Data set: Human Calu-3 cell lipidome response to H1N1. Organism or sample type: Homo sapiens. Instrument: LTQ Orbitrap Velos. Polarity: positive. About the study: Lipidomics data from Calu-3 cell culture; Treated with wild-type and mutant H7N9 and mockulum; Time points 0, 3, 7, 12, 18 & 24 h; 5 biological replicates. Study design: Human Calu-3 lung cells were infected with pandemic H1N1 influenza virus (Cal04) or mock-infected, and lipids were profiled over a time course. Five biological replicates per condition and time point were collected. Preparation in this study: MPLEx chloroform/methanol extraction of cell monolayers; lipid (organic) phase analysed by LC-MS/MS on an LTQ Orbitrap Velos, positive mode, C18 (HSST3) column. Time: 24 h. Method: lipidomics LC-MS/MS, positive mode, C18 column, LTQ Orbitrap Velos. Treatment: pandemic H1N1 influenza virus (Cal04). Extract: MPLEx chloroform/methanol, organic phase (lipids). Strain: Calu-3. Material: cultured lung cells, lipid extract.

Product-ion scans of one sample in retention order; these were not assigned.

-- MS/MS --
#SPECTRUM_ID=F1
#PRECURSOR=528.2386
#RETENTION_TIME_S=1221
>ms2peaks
125.112   0.05
139.152   0.04
195.189   0.47
283.123   0.09
297.096   0.03
328.260   0.04
353.130   1.00
510.581   0.28
511.287   0.58

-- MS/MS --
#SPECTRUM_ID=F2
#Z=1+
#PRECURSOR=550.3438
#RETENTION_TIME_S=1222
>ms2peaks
184.043   1.00
184.988   0.25
509.358   0.10
533.515   0.08
534.349   0.07

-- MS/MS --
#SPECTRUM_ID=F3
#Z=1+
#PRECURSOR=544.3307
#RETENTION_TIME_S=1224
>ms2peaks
104.106   0.52
146.980   0.16
339.285   0.08
485.258   1.00
544.330   0.05

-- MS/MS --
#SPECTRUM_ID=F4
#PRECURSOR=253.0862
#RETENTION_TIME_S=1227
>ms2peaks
95.084   0.56
97.100   0.11
108.925   0.46
109.100   0.39
116.966   0.31
123.116   0.14
132.961   0.17
150.954   0.14
168.982   1.00
193.001   0.15
195.034   0.16
211.029   0.14
229.921   0.56
235.166   0.10
235.202   0.15
239.917   0.14

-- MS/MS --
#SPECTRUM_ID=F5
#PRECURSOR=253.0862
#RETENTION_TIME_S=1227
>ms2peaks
59.079   0.12
107.115   0.03
108.929   0.04
137.086   0.08
139.052   0.04
147.033   0.04
151.092   0.09
169.032   0.08
175.040   0.08
176.984   0.07
179.096   0.04
193.030   0.18
194.998   0.61
207.210   0.12
209.131   0.03
210.986   0.48
217.120   0.19
225.158   0.04
235.110   1.00

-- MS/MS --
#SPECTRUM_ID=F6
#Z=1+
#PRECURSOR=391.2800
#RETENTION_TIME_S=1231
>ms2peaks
95.085   0.05
109.100   0.05
148.989   0.06
149.022   1.00
166.999   0.08
167.032   0.08
181.024   0.44
211.202   0.04

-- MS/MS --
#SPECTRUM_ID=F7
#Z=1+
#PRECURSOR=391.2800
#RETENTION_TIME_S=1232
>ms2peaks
71.068   0.05
113.078   0.19
148.925   0.63
166.938   0.19
180.981   0.06
261.047   0.16
279.034   1.00
373.284   0.05

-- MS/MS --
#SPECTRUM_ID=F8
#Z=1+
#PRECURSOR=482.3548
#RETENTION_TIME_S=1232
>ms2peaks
104.106   1.00
124.998   0.04
133.084   0.05
184.071   0.19
482.354   0.44

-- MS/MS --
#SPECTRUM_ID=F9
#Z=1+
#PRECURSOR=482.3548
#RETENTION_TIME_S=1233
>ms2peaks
104.098   0.45
283.147   0.28
340.418   0.03
341.277   0.07
464.286   0.28
465.363   1.00
473.894   0.06

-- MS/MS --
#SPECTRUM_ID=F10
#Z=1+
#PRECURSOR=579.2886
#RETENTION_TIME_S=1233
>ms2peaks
95.085   0.09
96.928   0.06
104.106   0.07
109.100   0.08
113.058   0.06
117.009   0.54
121.098   0.06
133.085   0.06
147.116   0.06
170.925   0.05
184.071   0.07
225.015   0.08
331.126   0.10
341.085   0.06
377.087   0.13
387.190   0.14
409.109   0.18
433.148   0.15
441.349   1.00
449.283   0.09
450.192   0.06
460.238   0.06
465.175   0.18
552.348   0.07
554.607   0.05
573.666   0.06

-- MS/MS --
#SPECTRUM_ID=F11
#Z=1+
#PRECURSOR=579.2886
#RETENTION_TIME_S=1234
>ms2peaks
310.957   0.04
365.077   0.03
434.407   0.03
437.245   0.03
441.290   0.20
449.316   0.03
463.328   0.04
465.137   1.00
494.237   0.06
495.135   0.04
503.250   0.05
519.338   0.13
521.171   0.29
523.202   0.21
524.986   0.04
543.381   0.04
547.257   0.04
549.123   0.25
550.288   0.03
560.554   0.06
561.483   0.25
562.597   0.16
570.235   0.07
571.087   0.04

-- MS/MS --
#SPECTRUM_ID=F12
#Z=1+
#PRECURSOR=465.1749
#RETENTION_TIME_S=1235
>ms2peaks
212.996   0.26
258.971   0.85
331.081   0.05
387.226   0.52
405.129   0.03
409.082   0.91
429.368   0.07
433.156   1.00
447.413   0.20
448.323   0.05
456.508   0.03

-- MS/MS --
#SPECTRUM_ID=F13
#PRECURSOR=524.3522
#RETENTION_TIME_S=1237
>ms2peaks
104.106   0.33
105.109   0.10
167.977   0.04
184.071   1.00
185.074   0.18
186.075   0.12
199.130   0.10
463.214   0.09
506.345   0.09
524.356   0.39

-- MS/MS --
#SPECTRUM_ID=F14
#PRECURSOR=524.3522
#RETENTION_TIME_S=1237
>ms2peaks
184.128   0.32
185.127   0.05
186.101   0.04
331.208   0.26
339.315   0.08
463.284   0.31
473.344   0.29
506.366   1.00
507.450   0.39
516.142   0.05

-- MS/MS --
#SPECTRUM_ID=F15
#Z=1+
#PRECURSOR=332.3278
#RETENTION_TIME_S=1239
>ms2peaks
91.060   0.12
119.072   0.08
212.185   0.13
222.052   0.04
240.217   1.00
242.097   0.04
272.190   0.07
288.871   0.08
290.264   0.71
291.186   0.04
297.242   0.05
300.307   0.09
303.043   0.04
314.212   0.28
315.173   0.27
323.114   0.06

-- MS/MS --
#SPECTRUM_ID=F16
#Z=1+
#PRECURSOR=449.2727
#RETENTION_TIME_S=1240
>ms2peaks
91.053   0.25
109.074   0.03
115.053   0.04
117.009   0.20
117.069   1.00
147.019   0.08
165.030   0.07
175.013   0.03
193.099   0.16
243.016   0.12
255.135   0.63
273.176   0.04
365.170   0.03
409.780   0.08

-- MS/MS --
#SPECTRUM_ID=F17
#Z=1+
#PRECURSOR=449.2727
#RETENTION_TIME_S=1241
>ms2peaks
117.068   0.06
147.030   0.06
193.085   0.06
243.023   0.35
255.096   1.00
271.198   0.03
273.103   0.07
327.254   0.05
329.140   0.07
353.218   0.05
367.158   0.05
370.406   0.04
391.300   0.06
393.191   0.83
403.461   0.08
404.382   0.07
405.320   0.06
408.162   0.04
417.149   0.05
421.314   0.07
431.112   0.55
431.975   0.10
433.111   0.06

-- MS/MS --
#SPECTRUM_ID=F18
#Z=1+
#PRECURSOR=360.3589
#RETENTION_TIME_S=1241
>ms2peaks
119.084   0.80
240.265   0.36
360.358   1.00

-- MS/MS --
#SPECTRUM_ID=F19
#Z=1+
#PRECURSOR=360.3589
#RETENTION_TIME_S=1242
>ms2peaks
119.034   0.40
240.225   1.00
342.274   0.04

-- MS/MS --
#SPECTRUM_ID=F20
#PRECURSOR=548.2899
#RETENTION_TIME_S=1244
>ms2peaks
120.965   0.04
184.071   0.57
189.985   0.04
207.995   0.30
341.301   0.23
443.248   0.26
461.258   1.00
548.289   0.32

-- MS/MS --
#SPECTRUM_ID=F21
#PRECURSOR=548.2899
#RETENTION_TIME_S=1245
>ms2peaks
184.026   0.22
207.955   0.14
443.286   1.00
444.325   0.05
461.315   0.71
462.384   0.04
463.291   0.04
488.333   0.03
507.165   0.03
513.438   0.05
530.313   0.75
531.322   0.16
539.860   0.05

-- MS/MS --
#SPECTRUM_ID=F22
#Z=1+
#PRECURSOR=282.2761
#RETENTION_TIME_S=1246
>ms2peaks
95.049   0.05
107.057   0.03
121.126   0.05
135.083   0.05
149.122   0.04
177.129   0.03
184.129   0.03
211.227   0.30
247.185   0.22
252.270   1.00
254.174   0.03
264.245   0.91
265.268   0.61

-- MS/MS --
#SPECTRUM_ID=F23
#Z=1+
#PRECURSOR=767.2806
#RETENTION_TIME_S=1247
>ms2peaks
359.042   0.04
399.073   0.55
415.104   0.28
417.084   0.06
433.114   1.00
767.280   0.83

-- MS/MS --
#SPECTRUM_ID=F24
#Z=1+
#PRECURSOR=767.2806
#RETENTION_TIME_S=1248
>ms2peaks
399.120   0.35
415.049   1.00
433.155   0.05
750.593   0.03

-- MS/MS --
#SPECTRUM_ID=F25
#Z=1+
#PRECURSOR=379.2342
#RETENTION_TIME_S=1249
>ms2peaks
250.034   0.44
361.363   0.20
362.164   1.00

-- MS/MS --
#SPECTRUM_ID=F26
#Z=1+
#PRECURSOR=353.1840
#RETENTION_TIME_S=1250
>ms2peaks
91.053   0.02
95.084   0.02
100.075   0.02
109.100   0.03
116.967   0.02
123.115   0.02
135.019   0.02
147.019   0.02
147.079   0.13
147.115   0.25
159.019   0.54
159.078   0.03
161.130   0.03
165.029   0.08
211.049   0.26
215.080   0.14
223.048   0.02
267.110   0.02
270.239   0.02
282.156   0.04
293.174   0.02
297.122   0.08
323.174   0.03
335.289   0.02
353.183   1.00

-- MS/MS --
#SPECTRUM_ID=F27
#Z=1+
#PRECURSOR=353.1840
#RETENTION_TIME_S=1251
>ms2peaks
83.010   0.82
147.062   0.07
159.067   0.78
193.184   0.05
199.142   0.04
204.847   0.04
207.014   0.04
211.033   0.20
215.141   0.72
223.060   0.09
225.093   0.03
227.062   0.04
231.213   0.04
238.998   0.06
241.056   0.06
243.195   0.03
275.291   0.09
279.118   0.18
281.236   0.18
290.125   0.03
293.124   0.17
294.136   0.08
297.151   0.77
307.224   0.09
309.266   0.03
311.318   0.12
317.281   0.21
323.194   0.05
335.280   1.00
336.320   0.29
338.310   0.05
340.081   0.05

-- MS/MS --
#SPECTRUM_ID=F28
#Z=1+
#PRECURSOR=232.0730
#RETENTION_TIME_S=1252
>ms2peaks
105.032   0.10
174.126   0.01
177.068   0.01
203.070   0.01
204.078   0.15
222.088   0.01
232.073   1.00

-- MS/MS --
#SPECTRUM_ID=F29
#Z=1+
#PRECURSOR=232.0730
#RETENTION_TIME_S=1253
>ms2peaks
74.955   0.03
112.132   0.03
113.013   0.17
132.024   0.20
149.999   0.07
151.095   0.09
174.145   0.44
185.866   0.19
186.948   0.07
202.180   0.09
214.164   1.00
215.134   0.76
223.086   0.03
226.031   0.07
227.736   0.09

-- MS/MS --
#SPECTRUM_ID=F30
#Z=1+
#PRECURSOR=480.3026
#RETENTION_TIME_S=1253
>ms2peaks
104.106   0.23
155.008   0.05
181.024   0.06
184.071   0.07
240.096   0.09
265.249   0.04
308.291   0.08
339.285   1.00

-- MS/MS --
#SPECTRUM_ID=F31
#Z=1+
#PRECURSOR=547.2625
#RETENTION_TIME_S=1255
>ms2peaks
221.134   0.05
322.999   0.06
350.350   0.08
365.108   0.04
374.267   0.04
424.306   0.04
427.388   0.04
442.118   0.04
443.393   0.05
445.447   0.03
457.296   0.04
460.212   0.05
466.433   0.04
471.411   0.04
475.427   0.04
484.224   0.03
485.342   0.06
486.333   0.06
487.218   0.17
488.269   0.20
489.149   0.08
490.206   0.26
491.230   0.79
501.384   0.05
503.038   0.14
504.292   0.12
505.127   0.03
506.138   0.17
512.257   0.04
519.317   0.06
528.473   0.18
529.419   1.00
530.445   0.93
538.313   0.03
540.753   0.05

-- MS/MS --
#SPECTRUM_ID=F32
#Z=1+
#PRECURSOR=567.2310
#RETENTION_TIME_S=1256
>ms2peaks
109.937   0.07
119.931   0.07
139.068   0.05
184.071   1.00
185.076   0.09
212.202   0.07
212.840   0.06
213.889   0.06
215.018   0.09
421.228   0.06
429.307   0.08
456.772   0.07
479.430   0.06
509.272   0.17
565.133   0.06

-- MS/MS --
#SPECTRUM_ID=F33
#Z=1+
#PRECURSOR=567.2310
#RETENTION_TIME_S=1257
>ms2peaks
221.115   0.08
247.305   0.08
339.180   0.08
341.351   0.07
343.253   0.10
377.143   0.08
407.347   0.09
416.424   0.11
429.141   0.21
444.174   0.08
449.225   0.15
450.446   0.08
482.250   0.20
502.381   0.08
504.438   0.31
505.383   0.07
506.313   0.12
507.358   0.38
509.231   1.00
510.600   0.09
511.341   0.19
519.198   0.09
520.401   0.10
521.450   0.19
522.310   0.18
530.682   0.16
531.446   0.24
532.426   0.18
537.462   0.09
539.919   0.10
548.631   0.40
549.400   0.52
550.268   0.29
551.032   0.08
555.933   0.09
558.741   0.27

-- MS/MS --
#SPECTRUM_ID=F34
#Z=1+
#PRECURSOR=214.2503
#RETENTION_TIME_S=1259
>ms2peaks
99.086   0.13
114.152   0.16
124.130   0.03
126.084   0.04
128.009   0.03
139.991   0.04
156.109   0.09
157.201   0.06
158.044   1.00
168.163   0.12
170.192   0.04
196.233   0.40
197.146   0.57

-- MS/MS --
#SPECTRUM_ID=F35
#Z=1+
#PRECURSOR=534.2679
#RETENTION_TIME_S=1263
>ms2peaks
147.019   0.04
244.994   0.23
321.025   0.25
377.087   0.53
433.149   1.00

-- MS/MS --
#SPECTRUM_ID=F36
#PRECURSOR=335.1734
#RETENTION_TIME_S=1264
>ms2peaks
121.099   0.01
159.079   0.01
193.038   0.02
205.038   0.01
213.162   0.01
215.140   0.03
223.049   0.03
231.171   0.01
243.171   0.13
269.187   0.01
271.202   0.07
277.131   0.02
279.111   0.10
281.124   0.01
283.144   0.01
295.142   0.05
335.173   1.00

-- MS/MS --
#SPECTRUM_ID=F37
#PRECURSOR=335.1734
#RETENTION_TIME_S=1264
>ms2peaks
192.980   0.05
204.966   0.04
213.165   0.08
215.168   0.07
223.029   0.16
243.154   0.46
271.172   0.38
277.152   0.14
279.101   1.00
281.054   0.07

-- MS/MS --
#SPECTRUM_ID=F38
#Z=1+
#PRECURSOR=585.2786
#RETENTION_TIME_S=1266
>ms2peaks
97.075   1.00
133.083   0.03
355.196   0.03
499.203   0.04

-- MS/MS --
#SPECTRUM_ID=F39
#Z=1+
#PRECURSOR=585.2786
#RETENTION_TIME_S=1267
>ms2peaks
177.949   0.05
311.384   0.06
339.224   0.05
350.123   0.05
356.202   0.05
422.346   0.05
427.207   0.04
440.129   0.18
465.180   0.06
479.769   0.12
481.109   0.07
484.190   0.05
499.196   0.11
501.229   0.05
502.328   0.08
503.307   0.14
509.956   0.06
511.388   0.08
525.192   0.24
525.941   0.05
526.791   0.06
527.414   0.25
540.566   0.10
541.282   0.05
542.743   0.05
543.517   0.05
548.894   0.05
549.559   0.06
550.334   0.10
554.346   0.06
555.190   0.05
556.093   0.19
566.830   0.31
567.539   1.00
568.521   0.75
576.482   0.23

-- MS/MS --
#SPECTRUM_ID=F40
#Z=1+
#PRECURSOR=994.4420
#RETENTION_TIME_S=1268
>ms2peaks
261.110   0.14
423.130   0.18
506.269   0.14
511.292   0.14
517.483   0.27
543.675   0.16
544.431   0.20
570.356   0.35
605.640   0.25
633.362   0.27
643.334   0.24
729.663   0.18
733.448   0.25
738.081   0.58
811.997   0.16
824.474   0.19
854.144   0.15
854.751   0.17
870.459   0.20
890.419   0.16
891.939   0.13
898.479   0.14
906.723   0.16
907.621   0.28
909.533   1.00
912.738   0.22
933.403   0.23
934.291   0.21
936.364   0.46
937.560   0.21
958.285   0.14
962.939   0.21
975.980   0.14
977.105   0.26
983.085   0.15
985.151   0.16
